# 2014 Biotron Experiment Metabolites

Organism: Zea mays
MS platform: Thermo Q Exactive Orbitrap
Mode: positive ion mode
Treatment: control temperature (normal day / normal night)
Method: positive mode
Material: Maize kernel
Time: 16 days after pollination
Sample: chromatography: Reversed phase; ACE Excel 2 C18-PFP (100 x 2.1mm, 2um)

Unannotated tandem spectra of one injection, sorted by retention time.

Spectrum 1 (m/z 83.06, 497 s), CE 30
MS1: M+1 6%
VERY STRONG (50-100%)	83.061
STRONG (20-50%)	56.054 52.949 52.062 63.008

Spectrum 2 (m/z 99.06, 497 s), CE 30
VERY STRONG (50-100%)	57.046 56.966
STRONG (20-50%)	87.005
MEDIUM (5-20%)	88.024

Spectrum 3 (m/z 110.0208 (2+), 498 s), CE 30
VERY STRONG (50-100%)	87.005
STRONG (20-50%)	96.010 113.964
MEDIUM (5-20%)	131.975 76.516 97.010 85.521
WEAK (0-5%)	87.506 98.513 88.024

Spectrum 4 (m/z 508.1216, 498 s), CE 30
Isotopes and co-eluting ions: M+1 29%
VERY STRONG (50-100%)	90.225 484.960 106.192 384.664 170.483 58.497 70.166 52.150

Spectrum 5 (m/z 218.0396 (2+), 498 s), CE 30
VERY STRONG (50-100%)	172.953 190.963 176.972 194.983
STRONG (20-50%)	286.024 177.529 97.029 268.013 206.532 178.051

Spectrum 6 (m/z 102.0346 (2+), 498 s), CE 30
VERY STRONG (50-100%)	56.966 88.024
STRONG (20-50%)	76.516 79.019 67.511 60.045
MEDIUM (5-20%)	58.506 59.061 97.029 85.521

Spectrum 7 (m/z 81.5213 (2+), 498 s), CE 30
VERY STRONG (50-100%)	56.966
STRONG (20-50%)	67.511
MEDIUM (5-20%)	76.516 117.059 68.527 88.030 91.221 70.922 126.497 108.413

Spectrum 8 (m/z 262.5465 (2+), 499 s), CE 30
VERY STRONG (50-100%)	130.065 90.977 73.029
MEDIUM (5-20%)	206.550 328.215 219.577 267.750 333.863 252.999 57.034

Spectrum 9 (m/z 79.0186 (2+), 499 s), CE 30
VERY STRONG (50-100%)	56.966 60.045
MEDIUM (5-20%)	67.511 61.041 76.516 92.106 62.151 60.551 106.237 126.184

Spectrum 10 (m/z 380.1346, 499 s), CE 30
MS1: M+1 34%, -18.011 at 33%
VERY STRONG (50-100%)	172.076
STRONG (20-50%)	144.081
MEDIUM (5-20%)	173.080
WEAK (0-5%)	218.082 130.065 200.070 218.043 81.034 333.845 378.166

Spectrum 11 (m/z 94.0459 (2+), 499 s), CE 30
VERY STRONG (50-100%)	71.030 80.035
MEDIUM (5-20%)	71.531 59.522 68.527 72.029 80.536 82.538 81.034
WEAK (0-5%)	100.025

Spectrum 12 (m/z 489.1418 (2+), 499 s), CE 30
VERY STRONG (50-100%)	130.065
STRONG (20-50%)	131.069 73.029
MEDIUM (5-20%)	254.561 263.568 172.077 173.079 394.083 176.071 357.097

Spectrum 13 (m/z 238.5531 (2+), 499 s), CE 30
VERY STRONG (50-100%)	286.024 97.029 206.531 268.014
STRONG (20-50%)	164.520 178.051 85.029 170.521 143.516
MEDIUM (5-20%)	130.065

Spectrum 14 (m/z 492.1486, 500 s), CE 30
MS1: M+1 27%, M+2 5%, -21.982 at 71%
VERY STRONG (50-100%)	492.150
MEDIUM (5-20%)	360.105
WEAK (0-5%)	317.085 361.109 299.074

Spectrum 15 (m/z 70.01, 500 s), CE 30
VERY STRONG (50-100%)	57.157 67.939

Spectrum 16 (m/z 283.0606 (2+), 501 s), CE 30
VERY STRONG (50-100%)	130.066 73.029
STRONG (20-50%)	392.044 290.013
MEDIUM (5-20%)	253.002 115.040 248.003 319.012 295.011 61.030

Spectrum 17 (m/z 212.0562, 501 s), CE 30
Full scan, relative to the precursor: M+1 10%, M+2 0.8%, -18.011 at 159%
VERY STRONG (50-100%)	166.050 194.046
STRONG (20-50%)	110.061
MEDIUM (5-20%)	95.050 138.056 122.061 123.045 167.054 195.050 151.028

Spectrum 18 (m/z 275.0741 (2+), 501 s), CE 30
VERY STRONG (50-100%)	130.065 206.550
STRONG (20-50%)	197.544 73.029 254.559 176.071
MEDIUM (5-20%)	263.565 185.039 132.081 255.039

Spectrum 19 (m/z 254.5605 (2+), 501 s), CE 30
VERY STRONG (50-100%)	130.065 207.065 177.008
STRONG (20-50%)	195.049
MEDIUM (5-20%)	158.997 230.957 175.039 155.566 134.997 507.133

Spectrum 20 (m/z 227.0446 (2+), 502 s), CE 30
VERY STRONG (50-100%)	181.952 90.977
STRONG (20-50%)	163.941 84.961 162.008 146.962
MEDIUM (5-20%)	163.003 128.951 161.970 204.967

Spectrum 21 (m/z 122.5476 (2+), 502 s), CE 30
VERY STRONG (50-100%)	88.024 79.019
STRONG (20-50%)	56.966
MEDIUM (5-20%)	76.516 67.511 97.029 70.013 88.526 58.505
WEAK (0-5%)	99.532

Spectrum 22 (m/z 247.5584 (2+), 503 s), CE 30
VERY STRONG (50-100%)	286.024 85.029 268.013 84.961 124.088 97.029
STRONG (20-50%)	69.034 258.029 166.050 170.521

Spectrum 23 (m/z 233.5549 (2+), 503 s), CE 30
VERY STRONG (50-100%)	210.951 91.055
STRONG (20-50%)	228.961 201.928 162.370 115.336 177.007 212.398 97.599 82.508

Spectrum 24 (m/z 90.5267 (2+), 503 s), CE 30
VERY STRONG (50-100%)	56.966 76.516
STRONG (20-50%)	67.511
MEDIUM (5-20%)	88.024 85.521 168.237 80.509 73.682
WEAK (0-5%)	57.805 60.414

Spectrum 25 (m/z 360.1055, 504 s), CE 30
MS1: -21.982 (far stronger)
VERY STRONG (50-100%)	360.105 332.683
STRONG (20-50%)	78.236 220.465 121.555 71.556 94.882

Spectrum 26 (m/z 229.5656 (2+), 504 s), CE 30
VERY STRONG (50-100%)	130.065 59.061
STRONG (20-50%)	206.548 197.544 280.421 86.908 144.987 123.681
MEDIUM (5-20%)	149.468 96.455

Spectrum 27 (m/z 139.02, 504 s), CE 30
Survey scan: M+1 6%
VERY STRONG (50-100%)	98.985 74.097 56.966
STRONG (20-50%)	116.967
MEDIUM (5-20%)	114.090 116.995
WEAK (0-5%)	99.056 116.003 97.992 115.971

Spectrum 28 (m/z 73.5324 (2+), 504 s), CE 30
VERY STRONG (50-100%)	56.050 57.034
STRONG (20-50%)	56.058
MEDIUM (5-20%)	58.062 57.071 109.170 70.458 66.587 123.638 56.114

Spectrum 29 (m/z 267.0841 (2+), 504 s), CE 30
VERY STRONG (50-100%)	130.065
STRONG (20-50%)	220.906
MEDIUM (5-20%)	107.401 490.523 158.060 116.416 136.062 92.100 118.010

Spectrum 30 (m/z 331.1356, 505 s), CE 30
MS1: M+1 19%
VERY STRONG (50-100%)	331.136 169.084 185.042 198.204 203.051
STRONG (20-50%)	233.971 99.046 60.946

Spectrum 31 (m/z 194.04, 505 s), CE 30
VERY STRONG (50-100%)	194.045 194.115
MEDIUM (5-20%)	195.047 195.119
WEAK (0-5%)	1145.117 1667.289 1781.725 1517.757 2602.629 1263.102

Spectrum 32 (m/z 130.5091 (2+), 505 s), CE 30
VERY STRONG (50-100%)	87.005
STRONG (20-50%)	97.010 88.024 96.010 88.005
MEDIUM (5-20%)	76.516 98.513 97.029 85.521 113.964

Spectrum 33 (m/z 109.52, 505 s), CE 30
VERY STRONG (50-100%)	87.005
STRONG (20-50%)	96.010
WEAK (0-5%)	86.007 77.999 72.938 95.012 90.948

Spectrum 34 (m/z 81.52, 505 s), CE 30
VERY STRONG (50-100%)	56.966
STRONG (20-50%)	71.030 76.516
MEDIUM (5-20%)	67.511 59.151

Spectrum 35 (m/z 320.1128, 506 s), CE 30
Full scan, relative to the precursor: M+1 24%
VERY STRONG (50-100%)	130.065
MEDIUM (5-20%)	89.997 177.055 180.811

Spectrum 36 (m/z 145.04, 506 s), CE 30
VERY STRONG (50-100%)	122.020
STRONG (20-50%)	121.967
MEDIUM (5-20%)	72.082 97.008 84.961
WEAK (0-5%)	62.930 112.113 90.020 81.015 129.139

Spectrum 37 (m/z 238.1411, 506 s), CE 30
VERY STRONG (50-100%)	238.141
STRONG (20-50%)	190.964
MEDIUM (5-20%)	172.953 172.976 92.106 79.896 121.086

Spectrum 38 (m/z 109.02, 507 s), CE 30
VERY STRONG (50-100%)	87.005
STRONG (20-50%)	96.010
MEDIUM (5-20%)	86.007
WEAK (0-5%)	77.999 72.938 95.012 90.948

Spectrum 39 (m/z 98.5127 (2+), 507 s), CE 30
VERY STRONG (50-100%)	57.046
STRONG (20-50%)	56.966 87.005
MEDIUM (5-20%)	88.024 76.516 96.010 116.995 131.975 113.964
WEAK (0-5%)	85.521

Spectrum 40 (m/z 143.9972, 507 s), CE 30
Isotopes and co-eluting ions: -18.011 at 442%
VERY STRONG (50-100%)	122.020
STRONG (20-50%)	121.967
MEDIUM (5-20%)	84.961 97.008 72.082
WEAK (0-5%)	62.930 90.020 81.015 102.971 123.023

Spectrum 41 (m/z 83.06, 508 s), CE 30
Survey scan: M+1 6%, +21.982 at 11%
VERY STRONG (50-100%)	83.061 59.660
STRONG (20-50%)	74.396

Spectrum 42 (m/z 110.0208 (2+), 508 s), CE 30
VERY STRONG (50-100%)	87.005
STRONG (20-50%)	96.010 113.964
MEDIUM (5-20%)	131.975 76.516 87.506
WEAK (0-5%)	97.010 85.521 98.513 88.024

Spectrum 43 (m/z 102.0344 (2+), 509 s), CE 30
VERY STRONG (50-100%)	56.966 88.024
STRONG (20-50%)	76.516 67.511 60.045 79.019
MEDIUM (5-20%)	59.061 58.506 97.029 85.521

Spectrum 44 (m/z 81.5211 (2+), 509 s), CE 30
VERY STRONG (50-100%)	56.966
STRONG (20-50%)	67.511 76.516 71.030 150.856 50.369
MEDIUM (5-20%)	70.215 52.207

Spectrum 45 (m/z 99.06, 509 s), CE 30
VERY STRONG (50-100%)	57.046
STRONG (20-50%)	56.966
MEDIUM (5-20%)	88.024 87.005 96.010
WEAK (0-5%)	55.055 82.992 79.018

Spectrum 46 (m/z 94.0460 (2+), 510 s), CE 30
VERY STRONG (50-100%)	71.030 80.035
MEDIUM (5-20%)	71.531 59.522 68.527 72.029 80.536 82.538 81.034
WEAK (0-5%)	100.025

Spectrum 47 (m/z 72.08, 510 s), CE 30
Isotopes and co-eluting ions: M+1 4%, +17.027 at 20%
VERY STRONG (50-100%)	72.082 55.055
STRONG (20-50%)	57.058
WEAK (0-5%)	56.051 56.059 53.040 55.019

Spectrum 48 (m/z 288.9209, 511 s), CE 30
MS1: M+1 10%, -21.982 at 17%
VERY STRONG (50-100%)	90.977
MEDIUM (5-20%)	237.909 255.918 94.984

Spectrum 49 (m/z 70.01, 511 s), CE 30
VERY STRONG (50-100%)	55.257 62.717

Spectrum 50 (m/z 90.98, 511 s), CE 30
VERY STRONG (50-100%)	56.966
MEDIUM (5-20%)	88.024
WEAK (0-5%)	74.976 52.003 69.085

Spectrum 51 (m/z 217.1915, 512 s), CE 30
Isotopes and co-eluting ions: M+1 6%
VERY STRONG (50-100%)	194.984 176.972
STRONG (20-50%)	146.962 128.951
MEDIUM (5-20%)	173.117 194.944 157.026 114.972 80.949 172.133

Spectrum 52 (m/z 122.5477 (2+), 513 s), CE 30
VERY STRONG (50-100%)	88.024 79.019
STRONG (20-50%)	56.966
MEDIUM (5-20%)	76.516 67.511 97.029 70.013 58.505 88.526
WEAK (0-5%)	99.532

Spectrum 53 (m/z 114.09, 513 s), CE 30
VERY STRONG (50-100%)	71.030
STRONG (20-50%)	80.035
MEDIUM (5-20%)	114.092
WEAK (0-5%)	91.058 62.025 96.082 100.025 83.038 69.071 91.002

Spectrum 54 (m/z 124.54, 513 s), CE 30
VERY STRONG (50-100%)	90.020 81.015
STRONG (20-50%)	60.959
MEDIUM (5-20%)	99.026 89.022 80.017 56.966 58.962 88.024
WEAK (0-5%)	72.010

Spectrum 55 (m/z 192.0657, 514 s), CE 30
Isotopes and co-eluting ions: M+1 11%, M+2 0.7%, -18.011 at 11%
VERY STRONG (50-100%)	146.060
MEDIUM (5-20%)	147.063 174.055
WEAK (0-5%)	132.045

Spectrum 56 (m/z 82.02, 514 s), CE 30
VERY STRONG (50-100%)	71.030 56.966
STRONG (20-50%)	74.097 80.035
MEDIUM (5-20%)	64.069

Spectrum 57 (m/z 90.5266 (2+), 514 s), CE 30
VERY STRONG (50-100%)	56.966
STRONG (20-50%)	76.516 67.511 85.521
MEDIUM (5-20%)	88.024 79.019 154.605
WEAK (0-5%)	101.917 87.805

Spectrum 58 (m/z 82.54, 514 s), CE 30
VERY STRONG (50-100%)	51.597 76.847

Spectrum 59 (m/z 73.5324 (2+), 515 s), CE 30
VERY STRONG (50-100%)	56.050 57.034 56.058
STRONG (20-50%)	57.071
MEDIUM (5-20%)	58.062 50.293 58.066 99.815 51.184 75.748

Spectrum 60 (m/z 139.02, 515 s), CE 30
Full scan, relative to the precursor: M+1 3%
VERY STRONG (50-100%)	98.985 74.097 56.966
STRONG (20-50%)	116.967
MEDIUM (5-20%)	114.089 116.995
WEAK (0-5%)	99.056 97.992 115.971 116.002

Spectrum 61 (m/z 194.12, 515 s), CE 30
VERY STRONG (50-100%)	147.064 194.116
MEDIUM (5-20%)	146.060 148.066 170.973 175.058 135.044 142.979
WEAK (0-5%)	177.055 141.971

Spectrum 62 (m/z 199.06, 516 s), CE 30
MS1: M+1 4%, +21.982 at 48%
VERY STRONG (50-100%)	146.962 128.951
STRONG (20-50%)	153.956
MEDIUM (5-20%)	135.946 156.042 114.972 158.962 176.971 55.935 199.061

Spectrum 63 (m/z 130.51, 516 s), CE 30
VERY STRONG (50-100%)	87.005
STRONG (20-50%)	97.010 88.024 96.010 88.005
MEDIUM (5-20%)	97.029 113.964
WEAK (0-5%)	56.966 77.999 106.015

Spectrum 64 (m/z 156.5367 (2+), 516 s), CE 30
VERY STRONG (50-100%)	142.526 133.520
STRONG (20-50%)	56.966
MEDIUM (5-20%)	151.532 133.975 124.515 145.029 115.965 130.064 74.097

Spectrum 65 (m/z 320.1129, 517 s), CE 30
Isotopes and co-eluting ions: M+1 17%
VERY STRONG (50-100%)	130.065
STRONG (20-50%)	172.076
MEDIUM (5-20%)	176.071 144.082 97.029 131.069
WEAK (0-5%)	69.034 85.029 81.034 127.040

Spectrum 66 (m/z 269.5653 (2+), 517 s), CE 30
VERY STRONG (50-100%)	130.065
MEDIUM (5-20%)	59.779 189.008 59.355 96.865 247.028 411.162 62.025 183.473 71.719

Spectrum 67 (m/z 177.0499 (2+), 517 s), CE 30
VERY STRONG (50-100%)	142.526
STRONG (20-50%)	133.521
MEDIUM (5-20%)	154.034 151.531 145.029 143.028 266.034 118.087 146.962
WEAK (0-5%)	130.065

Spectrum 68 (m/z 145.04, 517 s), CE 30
VERY STRONG (50-100%)	122.020
STRONG (20-50%)	121.967
MEDIUM (5-20%)	72.082 97.008 84.961
WEAK (0-5%)	90.021 62.930 112.113 81.015 102.971

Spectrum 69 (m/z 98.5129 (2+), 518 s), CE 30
VERY STRONG (50-100%)	57.046
STRONG (20-50%)	56.966
MEDIUM (5-20%)	87.005 76.516 131.975 88.024 116.995 96.010 85.521
WEAK (0-5%)	58.030

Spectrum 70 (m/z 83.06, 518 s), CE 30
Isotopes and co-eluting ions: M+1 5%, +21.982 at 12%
VERY STRONG (50-100%)	55.623

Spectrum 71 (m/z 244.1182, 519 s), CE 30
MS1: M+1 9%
VERY STRONG (50-100%)	199.060
MEDIUM (5-20%)	171.065 212.551 61.365 128.920 101.242 174.418 50.543 72.630 70.539

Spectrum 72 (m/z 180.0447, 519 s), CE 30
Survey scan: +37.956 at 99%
VERY STRONG (50-100%)	56.966 140.068
STRONG (20-50%)	97.992 116.003
MEDIUM (5-20%)	139.983 129.979 157.993 111.969 84.961 98.985

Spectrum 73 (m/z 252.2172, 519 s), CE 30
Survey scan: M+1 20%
VERY STRONG (50-100%)	205.928 59.050 84.961 80.949 73.066 144.024 91.948 140.823

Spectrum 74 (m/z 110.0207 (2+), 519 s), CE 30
VERY STRONG (50-100%)	87.005
STRONG (20-50%)	96.010 113.964
MEDIUM (5-20%)	131.975 87.506 85.521 76.516
WEAK (0-5%)	97.010 98.513 77.999

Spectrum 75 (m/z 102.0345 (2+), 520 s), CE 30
VERY STRONG (50-100%)	56.966 88.024
STRONG (20-50%)	67.511 76.516 79.019 60.045
MEDIUM (5-20%)	58.505 59.061 61.040 97.029

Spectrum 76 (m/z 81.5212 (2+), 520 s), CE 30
VERY STRONG (50-100%)	56.966
STRONG (20-50%)	76.516
MEDIUM (5-20%)	143.458 134.342 104.859 132.734 129.988 56.138 71.030 117.343

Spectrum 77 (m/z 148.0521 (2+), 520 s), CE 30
VERY STRONG (50-100%)	124.015
STRONG (20-50%)	142.025 123.965
MEDIUM (5-20%)	97.008
WEAK (0-5%)	125.019 122.020 125.961 72.082 64.928 161.013

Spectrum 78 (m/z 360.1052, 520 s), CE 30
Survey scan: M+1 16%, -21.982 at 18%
VERY STRONG (50-100%)	360.105
STRONG (20-50%)	198.053 199.799 118.017 240.818 241.200
MEDIUM (5-20%)	75.933

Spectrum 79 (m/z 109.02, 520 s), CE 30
VERY STRONG (50-100%)	87.005
STRONG (20-50%)	96.010
MEDIUM (5-20%)	86.007
WEAK (0-5%)	77.999 72.938 90.948 95.012

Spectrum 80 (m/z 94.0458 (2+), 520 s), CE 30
VERY STRONG (50-100%)	71.030 80.035
MEDIUM (5-20%)	71.530 68.527 59.522 80.536 72.029 82.538 81.034
WEAK (0-5%)	100.025

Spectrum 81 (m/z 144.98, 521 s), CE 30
VERY STRONG (50-100%)	122.020
STRONG (20-50%)	121.967
MEDIUM (5-20%)	97.008 84.960
WEAK (0-5%)	72.082 62.930 90.020 81.015 102.971 112.113

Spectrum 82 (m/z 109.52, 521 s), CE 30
VERY STRONG (50-100%)	87.005
STRONG (20-50%)	96.010
WEAK (0-5%)	86.007 77.999 72.938 105.015 90.948

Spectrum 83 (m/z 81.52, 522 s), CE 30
VERY STRONG (50-100%)	56.966
STRONG (20-50%)	76.516 67.511
MEDIUM (5-20%)	55.789 71.801 61.102 52.644 75.974

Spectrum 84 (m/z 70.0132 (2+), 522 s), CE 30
VERY STRONG (50-100%)	101.086 58.132 111.147 119.797 130.035 65.820

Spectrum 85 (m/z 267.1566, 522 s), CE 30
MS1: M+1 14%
VERY STRONG (50-100%)	267.158
WEAK (0-5%)	90.977 220.906 204.800 59.086 136.061 108.900 148.937

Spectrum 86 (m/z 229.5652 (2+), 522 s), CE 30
VERY STRONG (50-100%)	130.065
STRONG (20-50%)	59.061
MEDIUM (5-20%)	237.028 197.544 66.809 231.185 219.019 135.793 443.731 179.330

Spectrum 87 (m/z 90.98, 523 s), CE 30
VERY STRONG (50-100%)	56.966 76.516
STRONG (20-50%)	67.511
MEDIUM (5-20%)	88.024 85.615 54.442 78.179

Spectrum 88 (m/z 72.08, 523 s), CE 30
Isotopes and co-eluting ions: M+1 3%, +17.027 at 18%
VERY STRONG (50-100%)	72.082 55.055
STRONG (20-50%)	57.058
WEAK (0-5%)	56.051 53.040 56.059

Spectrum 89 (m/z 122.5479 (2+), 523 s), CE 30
VERY STRONG (50-100%)	88.024 79.019
STRONG (20-50%)	56.966
MEDIUM (5-20%)	67.511 76.516 97.029 70.013 58.506 88.526
WEAK (0-5%)	90.526

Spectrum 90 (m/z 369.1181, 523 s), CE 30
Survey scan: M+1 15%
VERY STRONG (50-100%)	91.055
MEDIUM (5-20%)	85.029 193.086 141.018 73.029 113.024 177.056
WEAK (0-5%)	57.034 92.058 162.056

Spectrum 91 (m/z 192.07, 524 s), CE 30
VERY STRONG (50-100%)	146.060
STRONG (20-50%)	128.020 91.055
MEDIUM (5-20%)	146.030 167.977 139.982 147.064 116.966 174.056
WEAK (0-5%)	107.960

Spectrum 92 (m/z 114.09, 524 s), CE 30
VERY STRONG (50-100%)	71.030
STRONG (20-50%)	80.035
MEDIUM (5-20%)	114.092
WEAK (0-5%)	62.025 96.081 69.071 100.025 91.002 83.038 89.041

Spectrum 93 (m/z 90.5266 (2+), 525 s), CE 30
VERY STRONG (50-100%)	56.966
STRONG (20-50%)	76.516
MEDIUM (5-20%)	67.511 104.644 72.375 101.385 100.514 153.300

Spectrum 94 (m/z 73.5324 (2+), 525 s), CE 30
VERY STRONG (50-100%)	56.050 57.034 56.058
STRONG (20-50%)	57.071
MEDIUM (5-20%)	75.045 58.061 107.814 102.722 64.671 121.170

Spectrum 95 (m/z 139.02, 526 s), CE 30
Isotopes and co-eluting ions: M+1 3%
VERY STRONG (50-100%)	98.985 56.966 74.097
STRONG (20-50%)	116.966
MEDIUM (5-20%)	114.089
WEAK (0-5%)	116.995 99.056 116.002 131.975 97.992

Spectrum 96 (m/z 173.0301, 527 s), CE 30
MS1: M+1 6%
VERY STRONG (50-100%)	150.015
STRONG (20-50%)	122.020 148.978
MEDIUM (5-20%)	132.004 99.004 125.962 109.102 130.967
WEAK (0-5%)	149.941 107.951

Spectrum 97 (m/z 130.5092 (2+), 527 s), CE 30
VERY STRONG (50-100%)	87.005
STRONG (20-50%)	97.010 88.024 96.010
MEDIUM (5-20%)	88.005 98.513 76.516 97.029 85.521 99.513

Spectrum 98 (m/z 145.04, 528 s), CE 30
VERY STRONG (50-100%)	122.020
STRONG (20-50%)	121.967
MEDIUM (5-20%)	72.082 97.008 84.961
WEAK (0-5%)	90.020 62.930 112.113 81.015 123.023

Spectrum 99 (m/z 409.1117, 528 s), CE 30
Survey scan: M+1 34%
VERY STRONG (50-100%)	409.110
STRONG (20-50%)	233.080
MEDIUM (5-20%)	242.624 300.581 117.416 99.725 63.841 129.096 100.817 51.271

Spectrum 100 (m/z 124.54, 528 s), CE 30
VERY STRONG (50-100%)	90.020 81.015
STRONG (20-50%)	60.959
MEDIUM (5-20%)	89.022 99.026 80.017 56.966 58.962
WEAK (0-5%)	79.019 88.024
